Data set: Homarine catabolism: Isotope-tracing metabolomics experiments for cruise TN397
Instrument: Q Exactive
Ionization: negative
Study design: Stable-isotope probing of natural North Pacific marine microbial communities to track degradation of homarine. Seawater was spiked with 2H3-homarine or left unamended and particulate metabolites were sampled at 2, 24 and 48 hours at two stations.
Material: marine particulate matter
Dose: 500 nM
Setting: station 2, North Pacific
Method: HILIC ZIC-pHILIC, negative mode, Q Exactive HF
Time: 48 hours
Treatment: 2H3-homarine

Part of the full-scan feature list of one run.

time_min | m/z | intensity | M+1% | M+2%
8.82 | 201.1128 | 5.3e4 | - | -
8.83 | 209.9338 | 9.2e4 | - | -
8.88 | 61.0174 | 3.0e5 | - | -
8.88 | 152.0286 | 7.1e4 | - | -
8.90 | 80.9640 | 4.9e5 | - | -
8.90 | 196.0742 | 1.7e5 | - | -
8.90 | 101.0233 | 1.2e5 | - | -
8.90 | 160.0971 | 1.1e5 | - | -
8.90 | 155.0107 | 7.6e4 | - | -
8.94 | 61.0167 | 4.8e5 | - | -
8.94 | 128.8911 | 9.1e4 | - | -
8.94 | 198.0713 | 6.3e4 | - | -
8.94 | 312.9086 | 5.4e4 | - | -
8.97 | 72.9419 | 4.5e5 | - | -
8.97 | 104.0243 | 6.4e4 | - | -
8.97 | 214.0811 | 5.6e4 | - | -
8.97 | 151.0445 | 5.4e4 | - | -
8.99 | 270.1117 | 2.6e5 | 13 | 40
8.99 | 145.0610 | 6.1e4 | - | -
9.00 | 196.0645 | 1.9e5 | - | -
9.00 | 188.0153 | 6.1e4 | - | -
9.02 | 186.0182 | 1.8e5 | - | -
9.02 | 182.0584 | 1.3e5 | - | -
9.02 | 133.0146 | 6.7e4 | - | -
9.05 | 76.9868 | 1.6e5 | - | -
9.05 | 96.9209 | 6.8e4 | - | -
9.06 | 211.0377 | 9.4e4 | - | -
9.06 | 80.0242 | 8.3e4 | - | -
9.08 | 185.0215 | 2.5e5 | - | -
9.08 | 143.0453 | 6.7e4 | - | -
9.08 | 61.0361 | 5.5e4 | - | -
9.09 | 92.9269 | 5.3e5 | - | -
9.09 | 162.0956 | 2.8e5 | 13 | -
9.09 | 258.0986 | 2.0e5 | - | -
9.09 | 256.0942 | 7.3e4 | - | -
9.09 | 152.0379 | 5.1e4 | - | -
9.11 | 163.0618 | 5.8e5 | - | -
9.11 | 130.0401 | 5.6e5 | - | -
9.11 | 90.0086 | 5.6e5 | - | -
9.11 | 136.0506 | 5.5e5 | - | -
9.11 | 171.0668 | 5.5e5 | 7 | -
9.11 | 157.0512 | 5.2e5 | - | -
9.11 | 175.0608 | 4.6e5 | - | -
9.11 | 147.0667 | 4.4e5 | - | -
9.11 | 159.0669 | 4.1e5 | - | -
9.11 | 105.0447 | 4.0e5 | - | -
9.11 | 135.0667 | 3.4e5 | - | -
9.11 | 66.0085 | 3.2e5 | - | -
9.11 | 95.0239 | 3.2e5 | - | -
9.11 | 96.9590 | 3.0e5 | - | -
9.11 | 119.0240 | 2.8e5 | - | -
9.11 | 186.0779 | 2.8e5 | - | -
9.11 | 93.0083 | 2.6e5 | - | -
9.11 | 173.0826 | 2.6e5 | - | -
9.11 | 110.0349 | 2.5e5 | - | -
9.11 | 108.0192 | 2.5e5 | - | -
9.11 | 172.0622 | 2.5e5 | - | -
9.11 | 162.0666 | 2.4e5 | - | -
9.11 | 150.0664 | 2.4e5 | - | -
9.11 | 189.0774 | 2.3e5 | - | -
9.11 | 108.0556 | 2.1e5 | - | -
9.11 | 160.0620 | 2.1e5 | - | -
9.11 | 146.0714 | 2.0e5 | - | -
9.11 | 202.0730 | 2.0e5 | - | -
9.11 | 198.0780 | 2.0e5 | - | -
9.11 | 179.0566 | 2.0e5 | - | -
9.11 | 144.0558 | 1.9e5 | - | -
9.11 | 200.0937 | 1.9e5 | - | -
9.11 | 125.0347 | 1.9e5 | - | -
9.11 | 128.0343 | 1.9e5 | - | -
9.11 | 149.0460 | 1.8e5 | - | -
9.11 | 160.0508 | 1.7e5 | - | -
9.11 | 133.0398 | 1.7e5 | - | -
9.11 | 138.0663 | 1.7e5 | - | -
9.11 | 161.0459 | 1.6e5 | - | -
9.11 | 177.0775 | 1.6e5 | - | -
9.11 | 184.0622 | 1.6e5 | - | -
9.11 | 158.0464 | 1.5e5 | - | -
9.11 | 121.0397 | 1.5e5 | - | -
9.11 | 187.0618 | 1.5e5 | - | -
9.11 | 116.0244 | 1.5e5 | - | -
9.11 | 89.0133 | 1.5e5 | - | -
9.11 | 173.0461 | 1.4e5 | - | -
9.11 | 137.0347 | 1.4e5 | - | -
9.11 | 99.0188 | 1.4e5 | - | -
9.11 | 216.0888 | 1.4e5 | - | -
9.11 | 162.0778 | 1.4e5 | - | -
9.11 | 165.0773 | 1.4e5 | - | -
9.11 | 146.0350 | 1.3e5 | - | -
9.11 | 178.0616 | 1.2e5 | - | -
9.11 | 94.0399 | 1.2e5 | - | -
9.11 | 135.0554 | 1.2e5 | - | -
9.11 | 190.0730 | 1.2e5 | - | -
9.11 | 164.0458 | 1.2e5 | - | -
9.11 | 166.0615 | 1.2e5 | - | -
9.11 | 204.0884 | 1.2e5 | - | -
9.11 | 117.0193 | 1.2e5 | - | -
9.11 | 120.0193 | 1.1e5 | - | -
9.11 | 172.0277 | 1.1e5 | - | -
9.11 | 174.0777 | 1.1e5 | - | -
